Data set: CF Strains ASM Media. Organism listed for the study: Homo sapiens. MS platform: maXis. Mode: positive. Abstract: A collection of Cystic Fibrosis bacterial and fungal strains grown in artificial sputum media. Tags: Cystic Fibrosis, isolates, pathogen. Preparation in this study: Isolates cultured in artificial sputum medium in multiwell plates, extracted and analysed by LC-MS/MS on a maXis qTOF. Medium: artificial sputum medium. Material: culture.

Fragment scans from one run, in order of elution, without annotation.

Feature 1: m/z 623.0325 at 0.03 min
623.0327  1000 | 603.0482  57 | 599.8453  63 | 570.2108  60
559.0099  55 | 558.0132  288 | 541.0098  186 | 540.0054  915
510.9178  56 | 502.3763  57 | 477.9882  392 | 476.9994  82
475.9942  152 | 457.9876  71 | 455.9844  178 | 448.0243  60
433.9746  71 | 430.0773  57 | 415.9752  272 | 413.9748  179
411.9815  112 | 393.9721  232 | 391.9761  56 | 374.0317  91
373.9623  69 | 353.9553  113 | 351.9583  92 | 332.9330  58
331.9544  79 | 311.9418  65 | 292.9353  71 | 290.9254  65
289.9425  121 | 288.9858  55 | 269.9388  108 | 227.9352  60

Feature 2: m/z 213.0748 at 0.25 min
211.1167  34 | 211.0858  170 | 210.0810  23 | 209.0703  44
201.0623  29 | 200.0577  30 | 198.0666  24 | 197.0663  77
196.0627  318 | 192.0666  30 | 184.0968  62 | 183.0909  226
182.0835  97 | 181.0747  41 | 172.0873  30 | 172.0657  40
170.0754  46 | 169.0706  208 | 168.0975  47 | 168.0687  1000
167.0580  42 | 166.0679  26 | 164.0306  29 | 142.0538  38
141.0595  23 | 140.0508  38 | 134.0470  42 | 131.9517  27
130.0383  42 | 118.0536  20 | 109.0856  28 | 105.0318  30
95.0636  29 | 92.0575  31

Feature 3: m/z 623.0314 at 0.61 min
623.0302  1000 | 617.7419  66 | 603.0381  60 | 602.0223  102
558.0140  178 | 541.0091  264 | 540.0046  871 | 521.5809  69
478.9859  93 | 477.9863  318 | 475.9985  128 | 455.9880  160
416.9627  71 | 415.9685  147 | 414.9568  58 | 413.9742  108
393.9731  120 | 389.8171  61 | 354.9372  77 | 351.9567  55
331.9560  101 | 329.9537  75 | 311.7927  59 | 297.0895  58
296.0827  83 | 290.9270  108 | 288.0085  65 | 287.9431  73
285.9524  74 | 274.9276  87 | 269.9424  105 | 222.9864  63
186.9737  57 | 168.0080  59 | 166.0825  60 | 91.0540  57

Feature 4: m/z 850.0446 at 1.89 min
850.0330  98 | 810.0203  56 | 809.0394  94 | 808.9825  217
808.8553  79 | 807.9998  1000 | 805.1903  63 | 759.0479  100
758.1938  73 | 724.9745  48 | 712.9234  67 | 703.8657  63
694.8763  48 | 641.7051  48 | 640.7487  56 | 628.7797  92
594.7151  94 | 586.8734  71 | 584.7949  111 | 543.9897  136
492.8869  63 | 484.1787  92 | 239.0978  63 | 227.0807  96
221.0908  119 | 211.1035  180 | 207.0336  94 | 205.0849  109
157.0815  73

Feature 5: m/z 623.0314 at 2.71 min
623.0306  871 | 612.5504  63 | 558.1564  63 | 558.0176  406
542.0163  120 | 541.0034  191 | 540.0071  1000 | 497.3008  70
495.9974  65 | 489.0326  62 | 478.9896  99 | 477.9908  391
475.9907  255 | 457.9839  120 | 455.9879  101 | 436.0381  62
416.9738  63 | 415.9718  286 | 413.9758  220 | 411.9831  70
393.9746  138 | 373.9620  94 | 371.9711  78 | 351.9586  153
350.9514  67 | 333.9507  77 | 331.9587  104 | 310.1451  77
290.9277  77 | 287.9495  64 | 270.9375  96 | 269.9293  66
265.9480  62 | 245.9412  96 | 243.9385  62 | 167.9359  61

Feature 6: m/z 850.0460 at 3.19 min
848.3983  168 | 847.3969  170 | 810.2635  168 | 810.0161  140
808.9987  214 | 808.2391  184 | 808.1072  146 | 807.9938  1000
792.7670  129 | 661.2946  143 | 628.9834  192 | 624.9219  143
604.6113  151 | 600.2883  146 | 587.6970  187 | 556.2281  140
546.7610  151 | 509.0594  140 | 505.1023  159 | 503.2856  146
451.1771  143 | 418.1362  143 | 411.1458  126 | 369.1523  129
353.1398  124 | 321.1246  124 | 300.1243  214 | 274.0681  132
272.2349  159 | 271.1471  195 | 260.1257  168 | 255.0753  124
227.0028  124 | 164.8258  146 | 135.0038  168 | 46.0201  165

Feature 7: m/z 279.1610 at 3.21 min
258.1387  87 | 255.1516  89 | 234.0044  72 | 209.1642  148
201.0458  124 | 192.0941  83 | 191.0898  83 | 175.1185  111
158.0572  107 | 150.0288  257 | 149.0236  1000 | 148.8705  61
137.0649  111 | 131.0899  166 | 122.0277  166 | 121.0312  81
120.0824  307 | 110.0698  129 | 109.0295  109 | 88.0426  111
75.0253  100

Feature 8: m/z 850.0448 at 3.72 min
847.3913  139 | 844.4427  310 | 838.8085  139 | 809.1494  171
808.9992  242 | 808.0004  1000 | 793.0751  142 | 791.4525  184
769.4630  161 | 769.1144  184 | 764.2213  152 | 724.0649  174
689.3330  184 | 685.2213  155 | 684.9039  142 | 663.3053  168
638.1550  261 | 504.9550  152 | 504.1915  164 | 501.2054  148
495.1137  139 | 491.2863  129 | 443.1443  164 | 425.2185  158
406.9807  171 | 399.0236  177 | 382.9089  181 | 377.0505  135
358.0880  197 | 357.1445  129 | 355.0776  142 | 303.9037  164
302.1562  200 | 296.1019  129 | 226.9370  206 | 215.0556  135

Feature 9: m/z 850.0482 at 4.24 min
850.0500  140 | 809.1037  146 | 808.9979  288 | 808.0007  1000
768.4581  83 | 757.9471  107 | 755.0822  92 | 753.5317  90
659.2819  172 | 623.0398  90 | 555.3469  114 | 544.7455  114
530.9706  90 | 525.2741  90 | 522.2443  159 | 498.9780  96
492.8906  96 | 474.8936  87 | 471.2488  153 | 458.4601  94
457.8304  98 | 457.2224  92 | 454.1120  87 | 423.2816  116
422.2312  98 | 415.1902  98 | 369.1636  133 | 346.7697  87
341.1770  116 | 326.1705  138 | 254.9959  85 | 236.9907  100
225.1019  124 | 217.0823  138 | 172.1246  151 | 170.0238  81

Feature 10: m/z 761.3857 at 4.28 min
732.0511  135 | 659.4606  105 | 644.0184  105 | 625.1355  103
610.7905  130 | 603.1262  160 | 579.3609  137 | 568.5742  107
522.3670  126 | 520.2747  137 | 514.1625  121 | 450.1811  112
437.1887  128 | 405.9786  158 | 370.1536  142 | 360.2352  116
341.1403  112 | 287.9898  128 | 283.2529  103 | 283.1693  139
261.0627  158 | 245.1105  123 | 217.0746  167 | 214.1644  135
213.1569  169 | 212.1010  103 | 204.1150  132 | 203.1023  1000
195.1671  107 | 187.1451  146 | 185.0894  119 | 176.1142  123
159.0960  151 | 140.0670  132 | 136.0683  114 | 131.0057  123

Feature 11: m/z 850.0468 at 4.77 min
850.0518  126 | 809.0118  289 | 807.9979  1000 | 781.3892  92
765.9465  96 | 687.1833  103 | 685.3575  108 | 684.3619  159
653.3332  92 | 642.1273  119 | 626.7462  92 | 610.7161  94
570.1389  105 | 541.3078  92 | 512.2300  99 | 498.1962  139
484.3442  186 | 453.0574  117 | 409.1283  92 | 400.9272  119
396.2205  96 | 377.8957  99 | 372.1215  123 | 365.9354  90
321.1990  101 | 300.1756  123 | 282.8943  94 | 273.1274  105
272.1770  94 | 272.1263  99 | 265.1477  126 | 228.9715  128
227.0385  110 | 173.1849  144 | 170.0210  110 | 130.9987  94

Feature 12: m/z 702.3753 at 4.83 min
700.4360  128 | 652.8358  196 | 645.0778  125 | 645.0004  161
644.0062  1000 | 614.9682  177 | 613.1948  147 | 580.2653  128
568.1237  172 | 526.0076  123 | 515.0957  163 | 511.7761  134
500.8889  166 | 489.1072  136 | 478.0305  147 | 428.1910  123
419.0062  161 | 416.2357  215 | 413.2522  150 | 407.1247  248
377.0694  128 | 365.1755  123 | 355.2645  139 | 326.6552  166
321.1422  147 | 315.1184  177 | 312.1016  142 | 304.1287  123
303.1230  134 | 249.1509  131 | 247.1446  155 | 219.1530  128
218.1506  123 | 207.1192  150 | 140.0669  139 | 126.0725  134

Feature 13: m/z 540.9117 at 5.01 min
540.9197  258 | 539.0901  124 | 538.9083  143 | 454.9256  138
444.9257  159 | 442.9325  122 | 423.2566  117 | 410.2509  122
381.0809  145 | 381.0266  248 | 380.0387  148 | 380.0150  260
379.0868  129 | 379.0340  304 | 377.0035  126 | 375.0646  126
356.8209  131 | 355.9550  152 | 354.9458  1000 | 353.9520  164
352.9449  433 | 347.0433  126 | 340.2263  126 | 325.2302  129
324.0590  126 | 276.9019  122 | 276.0822  115 | 263.1027  143
248.9687  122 | 213.0920  126 | 210.0711  148 | 207.0215  117
202.9577  258 | 200.9548  117 | 197.0793  124 | 181.0682  115

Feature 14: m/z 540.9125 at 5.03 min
540.9131  324 | 538.9171  192 | 456.9498  96 | 449.1224  87
446.9779  103 | 444.9177  164 | 383.0299  81 | 382.0287  311
381.0300  1000 | 380.4542  90 | 380.0309  270 | 379.0326  650
377.0204  81 | 354.9870  109 | 354.9448  740 | 353.9484  125
352.9488  604 | 335.0723  102 | 300.8613  89 | 257.9785  89
256.0760  86 | 224.1631  112 | 211.0653  83 | 210.0675  281
208.9914  93 | 202.9875  96 | 202.9547  173 | 200.9525  206
182.0732  156 | 181.0896  106 | 160.1330  96 | 153.0025  302
141.1062  80 | 133.0841  87 | 122.0012  81 | 71.8905  84

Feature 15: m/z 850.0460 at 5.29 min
809.9852  98 | 809.0054  190 | 808.1021  110 | 807.9982  1000
803.0415  112 | 791.6078  96 | 772.8057  84 | 734.8766  115
720.9861  96 | 713.9577  84 | 712.0946  125 | 707.2333  90
702.9999  100 | 690.7888  80 | 658.9648  86 | 644.0327  78
626.9502  88 | 608.4878  104 | 567.0530  82 | 523.0162  92
511.9376  80 | 509.3727  80 | 439.1439  112 | 385.2266  108
385.1564  151 | 376.8994  100 | 354.2347  94 | 339.6838  147
297.1628  82 | 265.9543  121 | 219.0734  84 | 214.0943  90
184.1088  133 | 162.9627  117 | 159.1159  90 | 122.0341  133

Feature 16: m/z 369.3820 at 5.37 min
355.9580  219 | 327.2842  111 | 325.3273  99 | 324.3777  134
324.3271  1000 | 321.2455  136 | 305.1626  122 | 280.1932  118
279.1526  85 | 278.8904  104 | 277.1458  228 | 268.2603  96
267.1747  144 | 266.9701  125 | 257.9276  160 | 234.2030  132
209.9640  118 | 204.9223  162 | 192.9213  179 | 189.0069  82
179.1023  120 | 177.1284  132 | 169.0893  158 | 166.9841  101
165.0912  160 | 163.0720  146 | 160.0400  101 | 158.0736  101
158.0496  113 | 155.0575  144 | 149.1324  87 | 118.9251  111
109.0979  99 | 102.0965  136 | 98.9753  108 | 94.9821  82

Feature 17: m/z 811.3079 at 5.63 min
719.0125  54 | 699.3154  59 | 690.9456  55 | 668.4131  57
654.1921  51 | 629.0573  68 | 613.0369  55 | 593.1059  59
592.9171  65 | 563.9332  69 | 541.0257  51 | 533.0379  80
512.9681  65 | 499.2172  53 | 473.2916  51 | 442.0563  80
428.1578  61 | 427.1300  168 | 426.9617  59 | 426.1304  215
425.2093  98 | 425.1330  1000 | 424.4270  61 | 421.3244  51
421.0551  53 | 410.1609  66 | 409.4138  75 | 409.1617  111
379.6985  76 | 374.8452  54 | 371.1673  78 | 281.1021  60
208.9052  66 | 184.0764  104 | 150.0587  78 | 102.0884  72

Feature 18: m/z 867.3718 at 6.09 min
803.4131  25 | 573.2376  25 | 513.1166  25 | 511.1148  21
502.2107  22 | 499.1549  22 | 470.0106  23 | 456.1656  22
455.3068  28 | 455.1688  189 | 454.1699  336 | 453.2462  30
453.1672  1000 | 453.0742  28 | 452.9219  24 | 452.8871  32
452.2368  25 | 451.2524  26 | 439.1938  22 | 438.1927  50
437.1933  128 | 435.8425  26 | 431.0171  25 | 415.2019  30
407.9751  21 | 394.9513  20 | 359.7331  30 | 339.2150  22
330.3803  21 | 313.0432  27 | 301.7377  21 | 253.0977  32
205.0587  26 | 134.0697  28 | 133.0864  29 | 119.0898  21

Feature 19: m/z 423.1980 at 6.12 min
423.1970  1000 | 416.9576  88 | 408.2039  109 | 392.3207  65
385.2343  134 | 373.9681  119 | 363.2858  113 | 350.9499  81
337.1927  96 | 331.1895  81 | 322.0081  113 | 312.9622  92
311.7116  69 | 296.9708  119 | 293.3099  73 | 292.2419  109
288.9989  102 | 287.9657  90 | 281.0487  104 | 279.0063  75
269.1047  100 | 261.2455  138 | 258.9820  71 | 255.1479  88
244.8985  129 | 242.2893  98 | 238.9253  121 | 229.9259  109
228.9804  58 | 220.9810  96 | 215.0523  73 | 191.9725  73
191.1031  109 | 167.9743  127 | 131.0146  117 | 91.0539  111

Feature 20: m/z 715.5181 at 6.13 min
711.1346  94 | 697.1879  62 | 625.2737  81 | 625.0100  60
575.5148  71 | 559.0108  77 | 552.5905  65 | 478.2083  72
473.1531  74 | 462.3665  72 | 439.1925  88 | 438.1969  119
437.1923  1000 | 427.7752  105 | 414.8455  70 | 386.1244  75
364.6967  79 | 351.2143  91 | 339.1601  62 | 335.3088  70
280.2660  64 | 276.9382  65 | 275.1943  77 | 263.1319  87
246.7249  75 | 233.1594  94 | 215.1339  105 | 175.1339  81
175.0314  82 | 173.0750  89 | 169.0168  64 | 163.0337  99
135.0844  87 | 119.0963  60 | 117.0892  177 | 116.9949  82

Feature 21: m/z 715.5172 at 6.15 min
676.0046  104 | 620.8676  102 | 591.0066  102 | 587.1132  153
577.6102  135 | 577.5131  111 | 575.5052  104 | 567.0056  106
537.2316  106 | 495.1526  138 | 471.1792  133 | 467.3381  124
463.2304  99 | 438.1937  289 | 437.1932  1000 | 437.0177  138
429.0054  99 | 400.0877  115 | 391.1994  99 | 369.3771  104
351.3820  104 | 324.1412  138 | 321.2025  99 | 313.2753  108
312.1434  131 | 299.2979  99 | 292.3065  122 | 286.1504  124
244.0966  138 | 234.1804  102 | 218.8733  111 | 175.1323  246
160.9566  106 | 131.0237  122 | 117.0895  144 | 97.0623  129

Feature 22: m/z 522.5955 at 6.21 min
522.5960  1000 | 520.5324  82 | 518.4030  86 | 517.0099  67
484.3092  115 | 465.1448  92 | 454.4843  80 | 450.8091  151
447.1699  82 | 437.1840  69 | 419.3234  122 | 413.2519  107
403.3269  96 | 391.1444  82 | 388.9969  71 | 368.2433  82
357.4370  69 | 339.1564  76 | 318.1744  113 | 308.9452  84
307.1798  69 | 298.3501  126 | 296.1904  84 | 284.8036  92
270.3234  101 | 257.2065  124 | 256.9355  86 | 242.2955  105
240.9052  99 | 232.9804  99 | 221.1496  107 | 191.0235  115
189.1051  99 | 170.1299  82 | 133.0842  122 | 122.8898  101

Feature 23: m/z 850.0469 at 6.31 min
845.9674  81 | 809.1202  115 | 809.0060  192 | 808.1253  89
807.9974  1000 | 796.0551  65 | 782.9017  65 | 760.4169  95
753.4766  66 | 710.2872  86 | 709.5245  69 | 677.9808  81
676.0723  74 | 662.6545  69 | 645.6938  71 | 608.1302  65
592.5641  80 | 589.0756  71 | 578.5235  68 | 572.1771  66
482.0067  65 | 473.1794  75 | 462.2386  66 | 445.9604  65
415.2589  65 | 398.1619  81 | 371.1445  81 | 369.1252  69
274.9802  68 | 244.9426  68 | 239.0976  68 | 230.1522  68
228.1391  77 | 177.0068  90 | 171.1011  89 | 157.0839  80

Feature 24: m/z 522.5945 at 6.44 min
522.5948  1000 | 465.3893  105 | 451.1807  96 | 448.9246  121
435.2950  91 | 422.8846  123 | 420.0157  121 | 399.0269  89
391.1326  98 | 381.8868  89 | 380.9701  121 | 374.1413  87
367.1456  155 | 358.2003  107 | 357.0876  98 | 351.1995  121
340.2263  130 | 337.3176  109 | 332.2619  93 | 313.2015  102
301.1450  89 | 298.3458  100 | 291.1692  112 | 274.8186  144
272.3166  162 | 270.3174  123 | 268.0118  109 | 264.2647  98
258.2500  114 | 251.1660  87 | 221.0402  116 | 184.0711  100
169.0143  91 | 155.0228  91 | 140.1421  112 | 107.0849  118

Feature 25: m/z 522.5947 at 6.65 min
522.5950  1000 | 514.6758  74 | 471.2915  85 | 445.2216  70
441.2960  65 | 413.2640  76 | 396.1414  76 | 382.1971  70
374.9915  70 | 372.3171  111 | 371.1566  77 | 369.1174  70
339.2846  81 | 331.9612  79 | 310.1203  77 | 301.1959  129
299.3599  116 | 298.3462  79 | 289.2152  120 | 279.9235  106
268.2934  81 | 266.9147  79 | 260.1158  69 | 240.2669  88
238.9500  83 | 209.0719  81 | 206.9132  97 | 197.1882  99
197.0989  67 | 193.1504  120 | 193.1255  95 | 191.0235  109
181.1672  121 | 161.0600  86 | 111.1148  107 | 93.0680  74

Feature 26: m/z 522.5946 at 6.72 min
522.5958  1000 | 506.3623  67 | 503.4188  56 | 492.9127  69
458.2681  65 | 453.9549  91 | 449.1815  85 | 424.3042  91
405.0814  62 | 403.9979  100 | 387.1447  62 | 353.2851  132
347.3137  60 | 339.2883  147 | 319.0189  67 | 317.2810  63
298.8924  69 | 295.1137  109 | 288.1953  91 | 280.0100  58
271.3170  83 | 253.1642  183 | 242.2894  98 | 241.2077  114
237.1895  112 | 217.0890  120 | 205.0673  87 | 175.1077  69
171.0178  82 | 168.9419  54 | 164.9302  92 | 157.0639  118
143.0848  98 | 130.9373  116 | 123.1170  65 | 81.0687  85

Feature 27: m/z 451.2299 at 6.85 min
451.2260  1000 | 449.3585  111 | 449.2405  92 | 437.0136  107
421.1408  96 | 413.2700  111 | 408.1237  70 | 359.2456  109
337.1606  74 | 327.1869  66 | 322.3151  76 | 317.2071  94
313.2226  78 | 301.1441  101 | 299.1811  62 | 294.8884  88
293.1772  66 | 291.9532  150 | 285.0218  84 | 283.2927  86
283.1689  103 | 277.1302  113 | 245.1475  99 | 241.9615  76
240.9299  88 | 240.2299  86 | 233.1018  88 | 215.1252  88
204.1858  94 | 202.8444  99 | 193.1007  99 | 150.9341  111
147.1170  74 | 145.1011  86 | 119.0811  103 | 95.0828  94

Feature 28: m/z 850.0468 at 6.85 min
808.9996  350 | 807.9966  1000 | 806.9951  123 | 799.1593  106
798.5300  130 | 793.5945  155 | 792.1448  94 | 766.9660  106
759.0413  104 | 743.0850  97 | 711.6278  94 | 676.9819  109
667.9199  172 | 662.6286  99 | 661.6209  126 | 620.9272  99
594.5591  94 | 591.5239  104 | 579.5229  123 | 577.5052  123
575.4911  99 | 541.1043  109 | 511.2677  111 | 502.0059  101
488.1050  104 | 485.0444  133 | 471.9520  147 | 459.2260  106
367.8239  140 | 331.1107  138 | 324.2737  126 | 313.2754  123
283.2526  138 | 184.0711  142 | 167.8482  155 | 101.0746  123

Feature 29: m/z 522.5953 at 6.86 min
522.5970  1000 | 520.5642  70 | 519.9884  59 | 506.3309  70
504.5612  73 | 487.2359  65 | 486.8630  85 | 478.3388  60
459.2090  70 | 443.3069  71 | 411.7379  102 | 407.1886  66
394.2880  94 | 381.3000  104 | 372.1752  76 | 371.1596  74
354.3320  60 | 333.1067  65 | 327.2157  71 | 324.2093  85
320.9319  62 | 309.9943  93 | 298.3410  76 | 271.3137  77
254.0727  80 | 253.1420  76 | 247.2279  76 | 215.0931  99
201.0704  70 | 185.1703  66 | 154.1256  70 | 132.9924  104
120.0789  100 | 105.0683  96 | 95.0866  87 | 93.0699  76

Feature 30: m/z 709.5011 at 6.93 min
707.5671  106 | 666.0108  132 | 652.0185  121 | 629.4170  91
622.0136  85 | 607.4493  109 | 591.5197  87 | 521.4495  85
468.2201  106 | 441.2984  151 | 433.1083  104 | 431.3230  98
417.1408  87 | 414.2582  89 | 413.3144  155 | 413.2678  255
393.1879  125 | 371.1677  113 | 364.2531  96 | 360.2691  100
342.2132  85 | 322.2632  130 | 320.2262  194 | 319.2233  1000
319.1541  102 | 300.2999  96 | 295.2062  94 | 283.2662  121
264.2488  85 | 263.1449  91 | 251.0340  125 | 242.2123  117
179.1024  136 | 164.9304  121 | 140.0670  121 | 112.0851  147

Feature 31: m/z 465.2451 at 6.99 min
465.2465  1000 | 455.3583  32 | 397.2980  25 | 397.1870  46
386.2929  32 | 386.2148  32 | 381.2267  36 | 361.2471  32
350.1985  27 | 337.2012  36 | 336.1434  35 | 333.1579  33
327.2952  45 | 326.0126  31 | 323.1690  38 | 317.2080  31
312.0245  30 | 302.2079  27 | 291.1898  27 | 291.0779  46
280.1301  40 | 250.1121  32 | 249.2200  30 | 246.2009  26
242.9585  27 | 237.1775  27 | 232.1501  40 | 223.9641  30
215.0613  36 | 214.1237  25 | 206.1136  28 | 198.9846  38
164.9355  32 | 148.1171  32 | 142.9495  34 | 101.0568  38

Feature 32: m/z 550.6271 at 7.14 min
550.6260  1000 | 548.6025  106 | 485.0794  89 | 475.2050  125
472.1895  93 | 457.1538  99 | 443.3152  80 | 441.2458  125
439.3730  89 | 421.2387  95 | 395.1687  114 | 395.0185  123
392.0452  82 | 376.9997  99 | 368.1213  84 | 364.0744  127
339.2041  104 | 325.0617  97 | 312.1505  112 | 299.3393  110
299.2086  102 | 298.3427  80 | 286.9615  158 | 285.2332  91
266.2590  89 | 260.1767  130 | 252.2667  86 | 238.9807  91
226.2215  151 | 164.9379  86 | 157.0788  143 | 135.1191  97
131.0033  119 | 130.0902  123 | 109.1041  84 | 99.0445  130

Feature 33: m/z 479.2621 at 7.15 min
479.2595  1000 | 476.3107  55 | 476.1241  55 | 442.2987  65
441.3001  77 | 439.1897  41 | 405.1774  44 | 399.1778  54
394.2524  65 | 392.7895  55 | 391.0265  63 | 389.2831  46
389.0831  68 | 384.8833  97 | 382.3876  70 | 379.1216  39
351.2256  90 | 351.0766  79 | 345.2201  89 | 339.1784  55
332.2293  38 | 331.2156  70 | 317.1788  87 | 312.8076  59
305.1971  83 | 292.9356  49 | 271.1432  107 | 249.1130  73
232.1589  58 | 222.8912  62 | 211.1320  54 | 186.1156  86
185.1190  65 | 164.9200  59 | 115.0358  76 | 109.0625  62

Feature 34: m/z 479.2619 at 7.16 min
479.2597  1000 | 477.2829  62 | 466.2301  76 | 456.1046  75
439.3062  68 | 432.2766  61 | 421.2876  64 | 406.1622  64
405.2934  88 | 397.1825  54 | 393.0100  76 | 392.1160  86
367.1645  56 | 343.1474  59 | 339.1820  78 | 336.1757  54
328.9006  62 | 313.2085  80 | 311.1854  70 | 307.2703  86
304.1735  105 | 283.2257  91 | 247.2403  61 | 246.9778  96
229.2392  78 | 226.1078  121 | 224.9048  78 | 219.9628  72
212.9991  81 | 200.1806  92 | 185.1351  68 | 179.1527  91
135.0844  83 | 123.1125  115 | 120.0571  91 | 119.0811  76

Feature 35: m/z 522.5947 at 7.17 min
522.5958  1000 | 520.3737  78 | 503.2982  83 | 436.2285  67
435.1704  120 | 416.0691  94 | 379.2106  82 | 378.2821  96
375.2956  71 | 359.3185  80 | 351.1808  82 | 333.1719  111
324.9183  82 | 322.3043  91 | 315.0652  83 | 312.8497  69
298.3514  94 | 296.3268  100 | 295.1683  93 | 287.1938  105
285.1593  89 | 282.0260  94 | 280.2595  111 | 277.1665  105
276.2010  89 | 274.9932  80 | 250.1746  62 | 247.0497  76
212.0052  73 | 191.1224  98 | 151.8758  89 | 137.1322  91
128.9658  85 | 98.9851  78 | 95.0847  120 | 95.0498  131

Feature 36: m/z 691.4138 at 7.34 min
645.4561  97 | 621.1452  112 | 575.1335  77 | 552.5059  172
526.3082  122 | 512.4775  127 | 507.1319  85 | 503.3742  83
470.9161  85 | 454.2979  88 | 417.8958  85 | 415.2837  145
414.2706  217 | 413.2641  445 | 412.2180  83 | 411.0951  97
401.1064  118 | 395.2765  118 | 381.1991  88 | 374.8991  90
354.2796  95 | 343.0186  93 | 335.1306  100 | 323.0971  100
321.1157  83 | 312.2992  160 | 311.2871  128 | 303.1548  75
302.1460  103 | 301.1385  1000 | 242.2832  108 | 233.1625  85
195.1030  93 | 195.0141  83 | 184.0711  77 | 124.0783  115

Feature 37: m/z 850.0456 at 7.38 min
809.1707  151 | 809.0070  239 | 807.9991  1000 | 807.8707  134
781.0058  95 | 751.5078  115 | 735.3455  89 | 662.6143  107
630.8035  95 | 603.5307  95 | 577.5052  132 | 573.2710  113
553.4460  109 | 552.1701  120 | 550.2874  126 | 547.4717  105
535.4409  85 | 482.3339  83 | 476.2239  87 | 459.2814  109
458.2894  99 | 457.3621  83 | 414.3315  117 | 413.2802  109
395.2635  105 | 369.0907  99 | 346.9026  101 | 341.2002  132
339.2809  85 | 320.2200  107 | 304.8777  91 | 283.2559  95
274.9654  111 | 184.0744  132 | 159.0632  107 | 131.0306  136

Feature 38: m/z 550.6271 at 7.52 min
550.6297  1000 | 548.3883  74 | 545.2599  64 | 537.7062  67
495.0067  61 | 446.9975  64 | 430.9964  69 | 427.3396  64
413.8946  62 | 413.1912  62 | 399.2730  72 | 394.1537  72
386.7457  78 | 360.9821  67 | 341.2243  69 | 341.1985  83
327.1796  90 | 325.1943  96 | 301.1372  107 | 283.8316  62
277.2096  98 | 264.9890  93 | 242.2831  72 | 203.1049  94
194.0133  86 | 193.1890  90 | 186.0830  72 | 139.1109  98
135.0035  70 | 131.0328  61 | 120.8643  117 | 115.9544  85
114.9654  80 | 114.0932  70 | 105.0764  80 | 97.1015  130

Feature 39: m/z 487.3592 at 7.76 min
487.3598  1000 | 481.2562  141 | 467.2695  102 | 413.1671  73
408.1077  159 | 399.2970  102 | 395.1608  86 | 389.1694  60
380.3922  141 | 343.2138  57 | 341.3345  113 | 331.7005  119
326.3138  97 | 325.1012  113 | 321.7621  79 | 321.1776  62
319.2248  102 | 316.1954  106 | 316.1070  99 | 311.1960  132
298.1436  97 | 287.8815  119 | 283.2971  110 | 270.1330  88
245.1257  110 | 230.9671  86 | 228.9805  91 | 221.0786  146
209.1984  137 | 202.1147  141 | 198.0964  132 | 195.1113  117
175.0866  82 | 167.1047  117 | 157.0539  113 | 133.0842  108

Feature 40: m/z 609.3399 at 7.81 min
609.3391  1000 | 607.5194  78 | 606.4838  72 | 468.3701  98
467.3696  106 | 413.2720  83 | 399.2611  85 | 385.2694  80
384.3453  75 | 367.2674  93 | 356.9785  75 | 340.7874  80
339.1894  81 | 333.7527  70 | 323.8156  91 | 311.2590  91
308.1586  83 | 301.1475  72 | 279.1956  83 | 277.1599  76
264.1710  99 | 255.2241  73 | 239.2511  76 | 231.1030  98
205.9991  83 | 187.0387  96 | 184.0764  137 | 179.1767  106
166.9865  86 | 155.1737  101 | 153.1253  75 | 150.0684  89
137.0926  89 | 123.0441  104 | 109.0985  85 | 95.0847  89
